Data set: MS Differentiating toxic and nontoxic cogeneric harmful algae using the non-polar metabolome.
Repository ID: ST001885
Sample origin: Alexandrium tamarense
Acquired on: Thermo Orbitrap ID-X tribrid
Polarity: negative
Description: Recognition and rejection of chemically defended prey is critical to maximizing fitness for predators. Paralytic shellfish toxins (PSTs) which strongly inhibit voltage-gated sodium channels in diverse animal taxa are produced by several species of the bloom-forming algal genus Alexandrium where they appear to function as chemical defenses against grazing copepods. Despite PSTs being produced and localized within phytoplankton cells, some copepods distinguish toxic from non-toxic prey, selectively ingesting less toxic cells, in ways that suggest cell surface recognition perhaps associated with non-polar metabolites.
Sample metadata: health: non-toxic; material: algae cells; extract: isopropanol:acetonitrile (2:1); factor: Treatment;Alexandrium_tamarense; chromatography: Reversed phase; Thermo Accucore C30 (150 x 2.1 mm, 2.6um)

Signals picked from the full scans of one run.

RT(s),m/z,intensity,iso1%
393,719.532,3.3e5,-
393,1031.788,1.5e5,-
393,907.602,1.4e5,83
393,1281.832,9.7e4,78
393,351.008,9.5e4,-
394,1125.729,5.7e5,72
394,876.380,5.4e5,44
394,1268.808,2.6e5,68
394,1348.765,1.3e5,62
394,1358.747,2.6e5,67
394,1020.608,1.9e5,64
394,1131.820,1.5e5,83
394,1134.711,1.2e5,-
394,1233.706,1.1e5,76
394,757.693,1.1e5,64
394,463.023,1.0e5,-
395,1165.718,5.8e5,71
395,1049.698,2.1e5,-
395,1075.743,1.3e5,97
396,1237.768,1.1e5,-
396,633.035,1.0e5,-
396,1065.687,1.0e5,75
396,943.464,2.6e5,84
396,1019.508,2.3e5,-
397,1039.603,1.8e5,-
397,1050.701,1.4e5,103
397,1205.896,1.2e5,63
397,946.464,1.0e5,-
397,1180.811,9.7e4,-
397,1061.451,6.5e5,72
397,1025.587,5.8e5,86
397,1025.698,3.2e5,70
397,159.975,2.8e5,-
397,1240.920,2.4e5,76
397,1055.492,1.7e5,-
397,1021.592,1.6e5,70
397,1355.895,1.6e5,88
397,1324.766,1.4e5,100
397,156.981,1.4e5,-
397,816.577,1.4e5,-
397,1014.572,1.3e5,48
397,1238.771,1.1e5,62
398,983.540,6.6e5,66
398,969.524,6.5e5,66
398,1023.715,5.6e5,77
398,953.529,5.5e5,66
398,987.490,4.7e5,70
398,1052.492,4.3e5,74
398,930.705,3.7e5,64
398,737.594,2.3e5,57
398,170.833,2.0e5,-
398,168.836,1.9e5,-
398,1085.644,1.7e5,67
398,1088.755,1.6e5,-
398,172.830,1.5e5,-
398,1155.737,1.5e5,-
398,1061.624,1.3e5,70
398,799.580,1.2e5,-
398,1359.879,1.1e5,88
398,449.023,9.9e4,-
398,1028.569,4.8e5,121
398,1169.919,4.2e5,88
398,1437.887,4.0e5,67
398,1294.910,2.4e5,65
398,685.562,2.0e5,-
398,713.557,1.9e5,-
398,1202.652,1.8e5,65
398,1604.904,1.8e5,100
398,1451.903,1.6e5,124
398,467.448,1.4e5,-
398,1483.944,1.4e5,138
398,927.699,1.1e5,-
398,1038.626,1.1e5,-
398,1245.897,1.0e5,-
399,825.662,6.0e5,67
399,879.492,1.6e5,-
399,901.549,1.6e5,-
399,1281.832,1.3e5,-
399,155.011,1.1e5,-
399,1719.975,1.0e5,-
400,1099.746,4.6e5,-
400,1029.538,2.1e5,69
400,1672.137,1.3e5,72
400,1232.841,1.2e5,-
400,1028.606,1.0e5,-
400,1582.873,1.2e5,-
401,197.808,2.4e5,-
401,195.811,1.8e5,-
401,1052.742,1.7e5,-
401,231.932,1.3e5,-
402,1469.368,4.8e5,141
402,975.682,3.2e5,61
402,1050.735,2.3e5,-
402,1049.731,2.1e5,-
402,799.646,2.0e5,49
402,1476.828,1.9e5,57
402,173.435,1.6e5,-
402,551.034,1.1e5,-
402,1211.689,9.6e4,67
402,973.735,2.5e5,34
402,844.595,1.1e5,-
402,950.724,1.0e5,68
402,1319.841,1.0e5,120
403,1987.435,3.8e5,130
403,583.038,1.2e5,-
403,601.029,1.1e5,-
403,896.680,9.9e4,73
403,1182.826,4.7e5,59
403,1936.431,1.3e5,156
404,946.692,5.1e5,72
404,705.576,3.7e5,58
405,1045.805,4.1e5,69
405,1003.713,3.7e5,56
405,903.636,2.8e5,48
406,856.689,2.0e5,43
406,1245.826,1.8e5,89
406,801.662,1.7e5,70
406,1987.468,1.4e5,147
406,527.448,1.1e5,-
406,797.609,1.0e5,73
406,1409.894,4.0e5,98
406,720.371,3.9e5,38
406,1046.535,3.5e5,46
407,1101.762,3.5e5,81
407,1143.734,2.7e5,65
407,1544.387,5.7e5,102
407,1543.386,3.7e5,-
407,1227.809,2.4e5,116
407,1359.878,1.6e5,102
407,1089.482,1.4e5,67
407,1145.794,1.1e5,96
408,1059.820,5.8e5,69
408,959.740,2.0e5,31
408,1487.939,1.1e5,96
409,1161.739,1.8e5,91
410,803.677,3.8e5,63
410,955.740,3.1e5,70
410,925.570,2.5e5,57
410,983.540,2.0e5,76
410,495.029,9.6e4,-
410,1056.773,3.4e5,70
410,1005.756,3.1e5,-
410,1722.301,2.2e5,135
410,1157.752,2.0e5,61
410,718.716,1.2e5,-
410,957.683,9.6e4,-
411,1020.608,5.9e5,83
411,1093.719,3.0e5,59
411,231.932,2.4e5,-
411,641.536,2.1e5,-
411,467.448,1.0e5,-
411,1349.826,2.7e5,93
411,1266.067,1.7e5,67
411,1292.068,1.4e5,-
411,1663.330,1.3e5,-
411,1095.665,1.3e5,-
411,481.013,9.5e4,-
412,607.578,6.4e5,36
412,1183.768,3.5e5,89
412,1054.756,1.6e5,-
412,1119.735,1.5e5,81
412,717.713,1.4e5,-
412,495.479,1.4e5,-
412,509.495,1.2e5,40
412,481.463,1.1e5,41
412,1617.404,4.2e5,141
412,917.652,2.2e5,68
412,1013.578,2.0e5,-
412,926.723,1.5e5,81
412,952.738,1.2e5,66
413,1222.858,2.3e5,61
413,1129.760,1.9e5,72
413,849.614,1.6e5,54
413,1006.758,2.7e5,56
413,1091.480,1.8e5,-
413,803.608,1.6e5,-
413,1203.809,1.2e5,96
414,1106.789,3.0e5,62
414,904.411,1.9e5,50
414,978.754,1.7e5,55
415,1145.749,1.1e5,104
415,1210.858,5.7e5,71
415,1089.482,1.8e5,93
415,905.724,1.5e5,79
415,1313.850,1.4e5,76
415,1092.483,1.3e5,-
416,1229.825,1.8e5,84
416,879.709,1.6e5,62
416,1065.654,1.5e5,61
416,1103.778,1.3e5,66
416,1012.761,1.2e5,47
416,1075.815,3.7e5,66
416,1205.825,2.6e5,86
416,728.641,2.3e5,43
416,797.383,1.8e5,-
416,869.559,1.7e5,57
416,919.640,1.2e5,-
416,1691.424,1.1e5,149
416,1031.744,1.1e5,-
416,1291.873,1.0e5,-
